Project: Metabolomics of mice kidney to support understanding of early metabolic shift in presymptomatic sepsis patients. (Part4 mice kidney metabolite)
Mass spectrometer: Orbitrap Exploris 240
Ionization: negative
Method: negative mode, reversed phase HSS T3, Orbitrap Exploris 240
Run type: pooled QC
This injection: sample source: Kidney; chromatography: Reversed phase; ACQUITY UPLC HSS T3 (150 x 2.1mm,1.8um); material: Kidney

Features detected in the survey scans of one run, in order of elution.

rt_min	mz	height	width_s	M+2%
8.82	501.201	1.2e5	3	-
8.82	203.074	1.2e5	3	-
8.82	390.906	1.1e5	7	-
8.82	187.098	1.1e5	5	-
8.82	185.947	1.1e5	5	-
8.82	392.906	1.0e5	6	-
8.82	248.922	9.8e4	5	-
8.82	114.329	9.8e4	3	-
8.82	936.517	8.9e4	3	-
8.82	355.158	8.9e4	6	-
8.82	615.194	8.9e4	4	-
8.82	669.161	8.6e4	4	-
8.82	551.197	8.1e4	3	-
8.82	935.513	7.9e4	3	-
8.82	189.940	7.8e4	5	-
8.82	629.221	7.6e4	5	-
8.82	593.274	6.9e4	5	-
8.82	297.925	6.4e4	12	-
8.82	755.181	6.2e4	5	-
8.83	693.210	2.5e5	5	42
8.83	615.268	2.4e5	6	-
8.83	624.215	2.2e5	5	-
8.83	134.865	1.8e5	6	-
8.83	455.188	1.7e5	5	-
8.83	725.148	1.5e5	5	-
8.83	647.206	1.4e5	5	-
8.83	574.144	1.3e5	5	-
8.83	692.203	1.1e5	5	-
8.83	611.156	9.2e4	5	-
8.83	217.953	8.5e4	7	-
8.83	455.313	8.1e4	4	-
8.83	677.238	7.9e4	5	-
8.83	523.232	6.4e4	4	-
8.84	547.204	3.1e5	7	-
8.84	445.149	1.6e5	2	-
8.84	761.198	1.1e5	6	-
8.84	393.250	1.0e5	3	-
8.84	549.200	9.9e4	6	-
8.84	793.135	9.2e4	5	-
8.84	561.175	7.9e4	5	-
